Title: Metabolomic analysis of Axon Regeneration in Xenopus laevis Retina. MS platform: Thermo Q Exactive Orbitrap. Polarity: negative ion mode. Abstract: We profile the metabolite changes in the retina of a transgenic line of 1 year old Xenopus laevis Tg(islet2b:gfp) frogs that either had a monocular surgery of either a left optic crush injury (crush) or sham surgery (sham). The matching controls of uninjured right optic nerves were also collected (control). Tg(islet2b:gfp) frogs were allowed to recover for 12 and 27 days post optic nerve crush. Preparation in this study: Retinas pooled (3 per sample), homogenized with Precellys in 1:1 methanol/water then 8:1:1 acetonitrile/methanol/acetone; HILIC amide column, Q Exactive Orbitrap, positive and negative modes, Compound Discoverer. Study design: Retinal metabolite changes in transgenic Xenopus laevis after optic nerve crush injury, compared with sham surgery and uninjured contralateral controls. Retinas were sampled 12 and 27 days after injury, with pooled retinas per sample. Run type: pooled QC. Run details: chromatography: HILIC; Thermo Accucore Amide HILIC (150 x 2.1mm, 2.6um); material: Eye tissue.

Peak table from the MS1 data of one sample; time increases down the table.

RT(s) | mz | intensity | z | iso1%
557 | 80.974 | 2.3e4 | - | -
557 | 105.018 | 1.0e4 | - | -
557 | 84.950 | 1.4e3 | - | -
557 | 186.103 | 6.8e2 | - | -
557 | 789.412 | 6.1e2 | - | -
557 | 146.965 | 4.7e2 | - | -
562 | 80.974 | 1.6e4 | - | -
562 | 134.864 | 5.2e3 | - | -
562 | 160.843 | 5.1e3 | - | -
562 | 316.948 | 3.4e3 | - | -
562 | 119.034 | 3.0e3 | - | -
562 | 421.227 | 2.6e3 | - | -
562 | 257.919 | 1.3e3 | - | -
562 | 186.883 | 1.2e3 | - | -
562 | 272.932 | 1.0e3 | - | -
562 | 192.928 | 9.6e2 | - | -
562 | 228.903 | 9.0e2 | - | -
562 | 452.923 | 9.0e2 | - | -
562 | 159.844 | 7.4e2 | - | -
562 | 227.967 | 7.0e2 | - | -
562 | 174.864 | 6.6e2 | - | -
562 | 200.119 | 6.3e2 | - | -
562 | 218.934 | 5.1e2 | - | -
562 | 186.918 | 4.5e2 | - | -
565 | 132.867 | 8.3e3 | - | -
565 | 134.865 | 3.8e3 | - | -
565 | 180.899 | 3.7e3 | - | -
565 | 163.839 | 1.7e3 | - | -
565 | 384.936 | 1.5e3 | - | -
565 | 187.860 | 1.4e3 | - | -
565 | 182.896 | 1.3e3 | - | -
565 | 162.912 | 8.6e2 | - | -
565 | 231.932 | 7.0e2 | - | -
565 | 247.890 | 6.9e2 | - | -
565 | 993.262 | 6.5e2 | - | -
565 | 114.989 | 5.9e2 | - | -
565 | 265.148 | 5.6e2 | - | -
565 | 148.006 | 5.4e2 | - | -
565 | 249.942 | 4.6e2 | - | -
565 | 993.309 | 3.8e2 | - | -
568 | 82.971 | 7.9e3 | - | -
568 | 104.953 | 2.3e3 | - | -
568 | 398.951 | 6.3e2 | - | -
571 | 87.722 | 3.5e2 | - | -
576 | 789.474 | 1.0e3 | - | -
578 | 87.721 | 3.9e2 | - | -
579 | 132.867 | 2.2e4 | - | -
579 | 248.960 | 1.5e4 | - | -
579 | 172.867 | 1.4e4 | - | -
579 | 204.944 | 1.2e4 | - | -
579 | 128.959 | 1.2e4 | - | -
579 | 180.899 | 1.1e4 | - | -
579 | 158.846 | 1.1e4 | - | -
579 | 102.956 | 9.7e3 | - | -
579 | 170.944 | 8.1e3 | - | -
579 | 210.061 | 7.6e3 | - | -
579 | 188.971 | 7.1e3 | - | -
579 | 136.862 | 7.0e3 | - | -
579 | 172.993 | 6.9e3 | - | -
579 | 258.916 | 6.6e3 | - | -
579 | 208.934 | 6.6e3 | - | -
579 | 189.931 | 6.3e3 | - | -
579 | 226.966 | 6.2e3 | - | -
579 | 184.886 | 5.8e3 | - | -
579 | 235.084 | 5.1e3 | - | -
579 | 194.988 | 4.7e3 | - | -
579 | 170.833 | 4.6e3 | - | -
579 | 238.932 | 4.5e3 | - | -
579 | 186.883 | 4.2e3 | - | -
579 | 248.887 | 3.9e3 | - | -
579 | 129.975 | 3.8e3 | - | -
579 | 113.988 | 3.8e3 | - | -
579 | 240.982 | 3.8e3 | - | -
579 | 262.976 | 3.8e3 | - | -
579 | 196.947 | 3.5e3 | - | -
579 | 272.932 | 3.5e3 | - | -
579 | 148.949 | 3.3e3 | - | -
579 | 182.896 | 3.2e3 | - | -
579 | 326.904 | 3.0e3 | - | -
579 | 264.935 | 3.0e3 | - | -
579 | 140.985 | 3.0e3 | - | -
579 | 159.979 | 2.9e3 | - | -
579 | 179.902 | 2.9e3 | - | -
579 | 172.830 | 2.6e3 | - | -
579 | 257.919 | 2.4e3 | - | -
579 | 119.946 | 2.4e3 | - | -
579 | 168.836 | 2.4e3 | - | -
579 | 210.931 | 2.4e3 | - | -
579 | 124.006 | 2.4e3 | - | -
579 | 105.959 | 2.4e3 | - | -
579 | 188.933 | 2.2e3 | - | -
579 | 136.861 | 2.2e3 | - | -
579 | 330.964 | 2.2e3 | - | -
579 | 118.930 | 1.8e3 | - | -
579 | 169.873 | 1.5e3 | - | -
579 | 344.979 | 1.5e3 | - | -
579 | 206.944 | 1.4e3 | - | -
579 | 286.081 | 1.3e3 | - | -
579 | 142.981 | 1.2e3 | - | -
579 | 137.008 | 1.2e3 | - | -
